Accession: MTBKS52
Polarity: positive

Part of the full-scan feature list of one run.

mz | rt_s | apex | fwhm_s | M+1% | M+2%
698.592 | 924 | 2.1e1 | 6 | - | -
158.967 | 924 | 2.0e1 | 5 | - | -
215.120 | 924 | 1.4e1 | 5 | - | -
317.268 | 925 | 2.7e1 | 3 | - | -
782.513 | 925 | 2.2e1 | 3 | - | -
117.962 | 925 | 1.9e1 | 14 | - | -
102.511 | 925 | 1.4e1 | 7 | - | -
574.491 | 925 | 4.7e1 | 19 | - | -
662.605 | 925 | 4.3e1 | 7 | - | -
314.266 | 925 | 4.1e1 | 3 | - | -
520.456 | 925 | 2.9e1 | 5 | - | -
137.966 | 925 | 1.4e1 | 16 | - | -
454.406 | 925 | 1.4e1 | 5 | - | -
552.511 | 926 | 5.9e1 | 7 | - | -
634.573 | 926 | 5.1e1 | 7 | - | -
610.577 | 926 | 4.5e1 | 10 | - | -
648.595 | 926 | 4.4e1 | 7 | - | -
142.994 | 926 | 3.1e1 | 13 | - | -
670.583 | 926 | 2.0e1 | 3 | - | -
182.960 | 927 | 5.5e1 | 7 | - | -
580.544 | 927 | 5.3e1 | 6 | - | -
733.395 | 927 | 3.6e1 | 4 | - | -
579.516 | 927 | 3.5e1 | 7 | - | -
284.899 | 927 | 2.8e1 | 4 | - | -
619.547 | 927 | 2.8e1 | 10 | - | -
600.505 | 927 | 2.7e1 | 3 | - | -
302.964 | 927 | 2.2e1 | 8 | - | -
100.962 | 927 | 2.0e1 | 12 | - | -
598.594 | 927 | 1.9e1 | 5 | - | -
182.193 | 927 | 1.4e1 | 5 | - | -
622.572 | 927 | 5.4e1 | 7 | - | -
649.583 | 927 | 2.8e1 | 6 | - | -
138.978 | 927 | 2.5e1 | 9 | - | -
535.466 | 927 | 2.4e1 | 4 | - | -
596.549 | 928 | 4.2e1 | 3 | - | -
588.501 | 928 | 3.9e1 | 12 | - | -
539.491 | 928 | 3.2e1 | 4 | - | -
553.507 | 928 | 3.2e1 | 4 | - | -
523.454 | 928 | 2.9e1 | 4 | - | -
660.579 | 928 | 2.9e1 | 10 | - | -
702.619 | 928 | 2.8e1 | 4 | - | -
549.478 | 928 | 2.8e1 | 7 | - | -
716.640 | 928 | 1.6e1 | 6 | - | -
550.497 | 929 | 7.0e1 | 10 | - | -
608.557 | 929 | 5.4e1 | 4 | - | -
646.577 | 929 | 4.9e1 | 10 | - | -
602.517 | 929 | 4.2e1 | 22 | - | -
496.445 | 929 | 3.5e1 | 4 | - | -
672.582 | 929 | 2.8e1 | 3 | - | -
492.425 | 929 | 2.5e1 | 6 | - | -
618.538 | 930 | 5.4e1 | 4 | - | -
634.583 | 930 | 4.9e1 | 9 | - | -
733.383 | 930 | 3.8e1 | 8 | - | -
537.480 | 930 | 3.2e1 | 8 | - | -
637.604 | 930 | 2.8e1 | 7 | - | -
927.155 | 930 | 1.9e1 | 4 | - | -
552.505 | 930 | 7.1e1 | 4 | - | -
524.481 | 930 | 5.5e1 | 5 | - | -
186.981 | 930 | 5.0e1 | 5 | - | -
565.519 | 930 | 4.4e1 | 3 | - | -
591.529 | 930 | 3.7e1 | 7 | - | -
546.467 | 930 | 3.6e1 | 6 | - | -
581.542 | 930 | 3.5e1 | 6 | - | -
457.288 | 930 | 1.8e1 | 5 | - | -
504.421 | 930 | 1.7e1 | 5 | - | -
562.488 | 931 | 5.9e1 | 12 | - | -
581.532 | 931 | 3.5e1 | 5 | - | -
146.984 | 931 | 3.4e1 | 9 | - | -
658.579 | 931 | 3.4e1 | 10 | - | -
550.490 | 931 | 7.9e1 | 13 | - | -
580.528 | 931 | 5.8e1 | 6 | - | -
142.987 | 931 | 3.2e1 | 5 | - | -
643.553 | 931 | 2.0e1 | 11 | - | -
103.964 | 931 | 1.9e1 | 5 | - | -
301.134 | 931 | 1.6e1 | 6 | - | -
512.477 | 932 | 3.7e1 | 6 | - | -
692.652 | 932 | 2.1e1 | 3 | - | -
660.593 | 932 | 4.3e1 | 18 | - | -
647.579 | 932 | 2.6e1 | 9 | - | -
541.535 | 932 | 1.7e1 | 6 | - | -
576.504 | 933 | 6.9e1 | 11 | - | -
567.518 | 933 | 4.1e1 | 6 | - | -
551.488 | 933 | 4.1e1 | 5 | - | -
633.561 | 933 | 3.6e1 | 6 | - | -
595.546 | 933 | 3.5e1 | 10 | - | -
603.526 | 933 | 3.0e1 | 9 | - | -
453.747 | 933 | 2.1e1 | 6 | - | -
114.018 | 933 | 2.0e1 | 22 | - | -
102.091 | 933 | 1.5e1 | 4 | - | -
552.510 | 933 | 7.9e1 | 16 | - | -
182.963 | 933 | 6.2e1 | 5 | - | -
624.592 | 933 | 4.7e1 | 8 | - | -
560.466 | 933 | 4.3e1 | 4 | - | -
586.483 | 933 | 3.4e1 | 4 | - | -
676.621 | 933 | 3.0e1 | 5 | - | -
245.875 | 933 | 2.9e1 | 5 | - | -
584.585 | 933 | 2.1e1 | 4 | - | -
494.772 | 933 | 1.4e1 | 5 | - | -
548.480 | 934 | 5.5e1 | 18 | - | -
522.462 | 934 | 5.3e1 | 5 | - | -
284.895 | 934 | 2.3e1 | 5 | - | -
596.565 | 934 | 5.7e1 | 15 | - | -
510.460 | 934 | 5.6e1 | 5 | - | -
616.534 | 934 | 4.9e1 | 12 | - | -
186.975 | 934 | 4.1e1 | 3 | - | -
534.459 | 934 | 3.8e1 | 3 | - | -
542.531 | 934 | 2.2e1 | 3 | - | -
229.135 | 934 | 1.5e1 | 5 | - | -
661.597 | 935 | 3.9e1 | 10 | - | -
591.519 | 935 | 3.7e1 | 4 | - | -
558.471 | 935 | 3.4e1 | 8 | - | -
702.630 | 935 | 3.0e1 | 9 | - | -
569.532 | 935 | 2.6e1 | 6 | - | -
245.869 | 935 | 2.2e1 | 5 | - | -
582.557 | 935 | 4.7e1 | 3 | - | -
599.354 | 935 | 3.2e1 | 3 | - | -
600.500 | 935 | 3.1e1 | 5 | - | -
525.479 | 935 | 2.8e1 | 7 | - | -
467.236 | 935 | 2.5e1 | 4 | - | -
656.559 | 935 | 2.5e1 | 4 | - | -
493.203 | 935 | 1.5e1 | 4 | - | -
540.510 | 936 | 6.0e1 | 27 | - | -
508.242 | 936 | 5.5e1 | 10 | - | -
662.610 | 936 | 4.3e1 | 3 | - | -
593.541 | 936 | 3.9e1 | 4 | - | -
103.961 | 936 | 2.1e1 | 6 | - | -
758.492 | 936 | 1.4e1 | 3 | - | -
782.502 | 936 | 4.6e1 | 5 | - | -
642.543 | 936 | 2.7e1 | 9 | - | -
601.368 | 936 | 2.6e1 | 2 | - | -
618.370 | 936 | 2.6e1 | 5 | - | -
518.433 | 936 | 2.2e1 | 8 | - | -
521.448 | 936 | 1.8e1 | 4 | - | -
536.480 | 937 | 6.4e1 | 13 | - | -
510.469 | 937 | 6.2e1 | 19 | - | -
140.996 | 937 | 5.9e1 | 5 | - | -
526.487 | 937 | 5.3e1 | 5 | - | -
338.322 | 937 | 4.8e1 | 4 | - | -
629.516 | 937 | 2.2e1 | 4 | - | -
485.262 | 937 | 2.1e1 | 5 | - | -
804.497 | 937 | 1.6e1 | 4 | - | -
724.605 | 937 | 1.4e1 | 6 | - | -
609.556 | 937 | 3.3e1 | 3 | - | -
142.991 | 937 | 3.3e1 | 6 | - | -
645.565 | 937 | 2.1e1 | 5 | - | -
313.885 | 937 | 1.5e1 | 4 | - | -
568.538 | 938 | 6.7e1 | 7 | - | -
529.215 | 938 | 4.3e1 | 8 | - | -
115.966 | 938 | 2.9e1 | 6 | - | -
634.570 | 938 | 6.3e1 | 4 | - | -
567.528 | 938 | 3.4e1 | 6 | - | -
284.900 | 938 | 2.4e1 | 9 | - | -
554.522 | 939 | 6.0e1 | 7 | - | -
648.588 | 939 | 5.1e1 | 7 | - | -
715.129 | 939 | 2.0e1 | 4 | - | -
669.585 | 939 | 1.8e1 | 5 | - | -
599.570 | 939 | 1.5e1 | 4 | - | -
562.491 | 939 | 6.9e1 | 10 | - | -
608.567 | 939 | 6.6e1 | 11 | - | -
144.984 | 939 | 5.9e1 | 38 | - | -
650.606 | 939 | 5.8e1 | 5 | - | -
524.484 | 939 | 5.3e1 | 4 | - | -
591.523 | 939 | 4.2e1 | 4 | - | -
637.592 | 939 | 3.5e1 | 9 | - | -
223.985 | 939 | 3.4e1 | 6 | - | -
716.641 | 939 | 1.9e1 | 6 | - | -
551.495 | 940 | 4.3e1 | 9 | - | -
539.492 | 940 | 3.4e1 | 5 | - | -
644.543 | 940 | 3.0e1 | 4 | - | -
141.982 | 940 | 7.4e1 | 4 | - | -
576.496 | 940 | 6.4e1 | 5 | - | -
522.461 | 940 | 5.9e1 | 12 | - | -
406.305 | 940 | 5.7e1 | 5 | - | -
186.977 | 940 | 5.2e1 | 10 | - | -
649.591 | 940 | 3.4e1 | 6 | - | -
146.979 | 940 | 3.1e1 | 4 | - | -
555.524 | 940 | 2.8e1 | 4 | - | -
138.981 | 940 | 1.9e1 | 10 | - | -
492.422 | 940 | 1.8e1 | 8 | - | -
728.637 | 940 | 1.7e1 | 3 | - | -
449.253 | 940 | 1.5e1 | 4 | - | -
724.621 | 940 | 1.4e1 | 4 | - | -
636.592 | 941 | 5.9e1 | 10 | - | -
338.322 | 941 | 5.1e1 | 5 | - | -
609.563 | 941 | 4.3e1 | 6 | - | -
534.456 | 941 | 3.9e1 | 7 | - | -
617.371 | 941 | 3.3e1 | 7 | - | -
549.481 | 941 | 3.2e1 | 11 | - | -
573.349 | 941 | 3.1e1 | 4 | - | -
657.543 | 941 | 2.6e1 | 4 | - | -
675.604 | 941 | 2.5e1 | 9 | - | -
103.960 | 941 | 1.6e1 | 4 | - | -
604.538 | 941 | 7.8e1 | 21 | - | -
593.540 | 941 | 4.9e1 | 11 | - | -
484.458 | 941 | 2.7e1 | 5 | - | -
506.437 | 941 | 2.5e1 | 5 | - | -
715.142 | 941 | 2.5e1 | 5 | - | -
509.455 | 941 | 2.0e1 | 4 | - | -
673.599 | 941 | 2.0e1 | 4 | - | -
468.415 | 941 | 2.0e1 | 10 | - | -
805.493 | 941 | 1.5e1 | 5 | - | -
782.499 | 942 | 6.9e1 | 5 | - | -
560.470 | 942 | 4.2e1 | 8 | - | -
581.543 | 942 | 4.2e1 | 9 | - | -
595.557 | 942 | 3.8e1 | 12 | - | -
589.504 | 942 | 3.4e1 | 3 | - | -
603.508 | 942 | 3.4e1 | 2 | - | -
569.542 | 942 | 3.2e1 | 3 | - | -
617.539 | 942 | 2.7e1 | 7 | - | -
103.963 | 942 | 2.2e1 | 7 | - | -
273.152 | 942 | 1.5e1 | 7 | - | -
590.519 | 942 | 7.6e1 | 31 | - | -
182.961 | 942 | 5.6e1 | 8 | - | -
526.491 | 942 | 4.2e1 | 4 | - | -
577.496 | 942 | 3.7e1 | 7 | - | -
498.472 | 942 | 3.1e1 | 6 | - | -
714.624 | 942 | 2.0e1 | 10 | - | -
165.994 | 942 | 2.0e1 | 8 | - | -
548.471 | 943 | 5.4e1 | 14 | - | -
674.594 | 943 | 4.2e1 | 7 | - | -
546.462 | 943 | 3.9e1 | 11 | - | -
158.962 | 943 | 2.3e1 | 5 | - | -
804.495 | 943 | 2.1e1 | 3 | - | -
601.519 | 943 | 2.0e1 | 4 | - | -
714.395 | 943 | 1.5e1 | 8 | - | -
110.021 | 943 | 1.4e1 | 6 | - | -
568.533 | 943 | 7.4e1 | 7 | - | -
783.501 | 943 | 3.6e1 | 11 | - | -
146.984 | 943 | 3.3e1 | 4 | - | -
558.460 | 943 | 2.8e1 | 10 | - | -
512.480 | 944 | 4.8e1 | 8 | - | -
534.465 | 944 | 4.8e1 | 10 | - | -
605.526 | 944 | 3.2e1 | 7 | - | -
670.562 | 944 | 2.7e1 | 4 | - | -
716.627 | 944 | 2.0e1 | 5 | - | -
273.159 | 944 | 1.9e1 | 10 | - | -
182.184 | 944 | 1.5e1 | 8 | - | -
530.433 | 944 | 1.4e1 | 3 | - | -
614.520 | 944 | 3.5e1 | 6 | - | -
413.242 | 944 | 2.8e1 | 5 | - | -
523.468 | 944 | 2.1e1 | 9 | - | -
726.629 | 944 | 1.6e1 | 6 | - | -
136.026 | 944 | 1.4e1 | 5 | - | -
622.576 | 945 | 8.0e1 | 15 | - | -
538.492 | 945 | 7.4e1 | 25 | 53 | -
574.489 | 945 | 6.2e1 | 7 | - | -
652.608 | 945 | 4.2e1 | 4 | - | -
142.994 | 945 | 2.7e1 | 7 | - | -
564.509 | 945 | 8.0e1 | 24 | - | -
562.496 | 945 | 6.5e1 | 10 | - | -
524.480 | 945 | 5.8e1 | 5 | - | -
513.491 | 945 | 2.1e1 | 3 | - | -
669.575 | 945 | 1.4e1 | 2 | - | -
103.958 | 945 | 1.4e1 | 3 | - | -
782.505 | 946 | 7.1e1 | 21 | - | -
560.480 | 946 | 4.8e1 | 15 | - | -
567.524 | 946 | 4.6e1 | 9 | - | -
561.478 | 946 | 2.8e1 | 3 | - | -
611.587 | 946 | 2.5e1 | 6 | - | -
606.549 | 946 | 8.1e1 | 22 | - | -
602.517 | 946 | 7.7e1 | 35 | - | -
550.495 | 946 | 7.6e1 | 8 | - | -
634.575 | 946 | 6.8e1 | 10 | - | -
648.595 | 946 | 6.1e1 | 4 | - | -
600.494 | 946 | 4.7e1 | 9 | - | -
607.544 | 946 | 3.9e1 | 4 | - | -
679.622 | 946 | 2.0e1 | 3 | - | -
632.552 | 947 | 7.1e1 | 7 | - | -
588.499 | 947 | 6.2e1 | 10 | - | -
243.879 | 947 | 4.8e1 | 10 | - | -
574.493 | 947 | 4.7e1 | 5 | - | -
354.173 | 947 | 4.7e1 | 4 | - | -
526.490 | 947 | 4.4e1 | 6 | - | -
565.508 | 947 | 4.3e1 | 16 | - | -
553.519 | 947 | 3.9e1 | 3 | - | -
690.634 | 947 | 3.9e1 | 5 | - | -
113.020 | 947 | 3.5e1 | 10 | - | -
601.490 | 947 | 2.7e1 | 7 | - | -
518.434 | 947 | 2.5e1 | 5 | - | -
604.531 | 947 | 8.1e1 | 6 | - | -
534.457 | 947 | 4.5e1 | 9 | - | -
529.207 | 947 | 4.1e1 | 5 | - | -
532.446 | 947 | 3.8e1 | 5 | - | -
680.641 | 947 | 3.6e1 | 3 | - | -
504.419 | 947 | 1.8e1 | 5 | - | -
604.540 | 948 | 7.8e1 | 7 | - | -
588.509 | 948 | 6.1e1 | 9 | - | -
536.480 | 948 | 5.8e1 | 4 | - | -
644.549 | 948 | 5.0e1 | 4 | - | -
603.516 | 948 | 3.8e1 | 7 | - | -
600.507 | 948 | 3.8e1 | 9 | - | -
406.303 | 948 | 3.7e1 | 7 | - | -
413.240 | 948 | 3.6e1 | 7 | - | -
575.491 | 948 | 3.6e1 | 9 | - | -
186.983 | 948 | 3.2e1 | 4 | - | -
643.548 | 948 | 2.9e1 | 3 | - | -
839.427 | 948 | 1.8e1 | 4 | - | -
683.588 | 948 | 1.7e1 | 6 | - | -
149.025 | 948 | 1.5e1 | 4 | - | -
591.527 | 948 | 4.4e1 | 4 | - | -
635.573 | 948 | 4.4e1 | 4 | - | -
658.553 | 948 | 3.8e1 | 3 | - | -
413.249 | 948 | 3.5e1 | 12 | - | -
563.501 | 948 | 3.3e1 | 6 | - | -
484.445 | 948 | 2.5e1 | 3 | - | -
531.242 | 948 | 1.8e1 | 3 | - | -
596.557 | 949 | 6.5e1 | 8 | - | -
630.545 | 949 | 5.7e1 | 29 | 61 | -
664.610 | 949 | 5.0e1 | 5 | 59 | -
660.573 | 949 | 5.0e1 | 4 | - | -
520.442 | 949 | 3.9e1 | 5 | - | -
569.543 | 949 | 3.0e1 | 6 | - | -
627.506 | 949 | 2.9e1 | 4 | - | -
301.129 | 949 | 2.3e1 | 4 | - | -
618.549 | 949 | 6.7e1 | 20 | - | -
609.575 | 949 | 4.0e1 | 6 | - | -
700.606 | 949 | 3.3e1 | 7 | - | -
441.286 | 950 | 6.9e1 | 8 | - | -
637.596 | 950 | 4.8e1 | 5 | - | -
581.532 | 950 | 4.7e1 | 9 | - | -
565.514 | 950 | 4.6e1 | 4 | - | -
651.608 | 950 | 3.2e1 | 9 | - | -
584.579 | 950 | 1.9e1 | 5 | - | -
616.537 | 950 | 5.8e1 | 3 | - | -
522.466 | 950 | 5.4e1 | 21 | - | -
662.599 | 950 | 5.3e1 | 14 | - | -
141.988 | 950 | 4.0e1 | 6 | - | -
687.602 | 950 | 3.1e1 | 7 | - | -
532.456 | 950 | 2.9e1 | 4 | - | -
542.524 | 950 | 2.6e1 | 4 | - | -
245.874 | 950 | 2.2e1 | 5 | - | -
103.961 | 950 | 2.1e1 | 8 | - | -
561.478 | 951 | 2.4e1 | 6 | - | -
730.648 | 951 | 2.3e1 | 4 | - | -
506.439 | 951 | 2.3e1 | 5 | - | -
712.594 | 951 | 2.1e1 | 3 | - | -
650.595 | 951 | 6.6e1 | 9 | - | -
508.440 | 951 | 4.6e1 | 7 | - | -
498.462 | 951 | 3.8e1 | 9 | - | -
672.583 | 951 | 3.8e1 | 10 | - | -
656.562 | 951 | 3.6e1 | 7 | - | -
679.639 | 951 | 2.2e1 | 5 | - | -
805.473 | 951 | 1.5e1 | 11 | - | -
608.559 | 952 | 7.4e1 | 18 | - | -
540.512 | 952 | 6.1e1 | 8 | - | -
512.486 | 952 | 4.5e1 | 4 | - | -
712.396 | 952 | 2.9e1 | 5 | - | -
621.378 | 952 | 1.9e1 | 3 | - | -
634.572 | 952 | 7.5e1 | 17 | - | -
562.488 | 952 | 7.5e1 | 15 | - | -
658.565 | 952 | 5.0e1 | 6 | - | -
664.619 | 952 | 4.9e1 | 6 | - | -
583.548 | 952 | 3.0e1 | 11 | - | -
140.996 | 953 | 4.3e1 | 7 | - | -
652.614 | 953 | 4.2e1 | 10 | - | -
688.613 | 953 | 4.0e1 | 7 | - | -
716.641 | 953 | 3.2e1 | 12 | - | -
670.583 | 953 | 2.5e1 | 5 | - | -
484.457 | 953 | 2.5e1 | 4 | - | -
182.190 | 953 | 1.7e1 | 4 | - | -
536.479 | 953 | 7.0e1 | 24 | - | -
595.549 | 953 | 4.3e1 | 5 | - | -
605.528 | 953 | 4.2e1 | 6 | - | -
614.520 | 953 | 3.5e1 | 5 | - | -
496.456 | 953 | 3.2e1 | 3 | - | -
381.201 | 953 | 1.5e1 | 5 | - | -
618.542 | 954 | 8.0e1 | 7 | - | -
650.603 | 954 | 6.7e1 | 4 | - | -
632.563 | 954 | 6.4e1 | 4 | - | -
560.480 | 954 | 4.5e1 | 4 | - | -
663.602 | 954 | 3.3e1 | 5 | - | -
145.956 | 954 | 3.1e1 | 18 | - | -
575.479 | 954 | 2.9e1 | 3 | - | -
657.568 | 954 | 1.9e1 | 7 | - | -
636.591 | 954 | 6.6e1 | 8 | - | -
596.557 | 954 | 6.6e1 | 8 | - | -
144.984 | 954 | 6.5e1 | 17 | - | -
674.604 | 954 | 4.3e1 | 4 | - | -
570.539 | 954 | 4.2e1 | 5 | - | -
633.554 | 954 | 4.1e1 | 8 | - | -
518.428 | 954 | 2.1e1 | 3 | - | -
685.585 | 954 | 1.6e1 | 6 | - | -
648.591 | 955 | 5.7e1 | 7 | - | -
690.636 | 955 | 4.0e1 | 5 | - | -
589.500 | 955 | 3.7e1 | 8 | - | -
692.643 | 955 | 3.6e1 | 8 | - | -
549.469 | 955 | 3.1e1 | 5 | - | -
542.533 | 955 | 2.6e1 | 4 | - | -
737.427 | 955 | 2.6e1 | 3 | - | -
673.610 | 955 | 2.4e1 | 5 | - | -
839.415 | 955 | 2.0e1 | 5 | - | -
554.523 | 955 | 8.2e1 | 17 | - | -
660.582 | 955 | 5.3e1 | 6 | - | -
593.541 | 955 | 4.5e1 | 5 | - | -
666.625 | 955 | 3.9e1 | 5 | - | -
525.475 | 955 | 3.3e1 | 5 | - | -
496.443 | 955 | 3.3e1 | 4 | - | -
708.679 | 955 | 1.9e1 | 7 | - | -
624.590 | 956 | 6.1e1 | 20 | - | -
548.481 | 956 | 5.6e1 | 8 | - | -
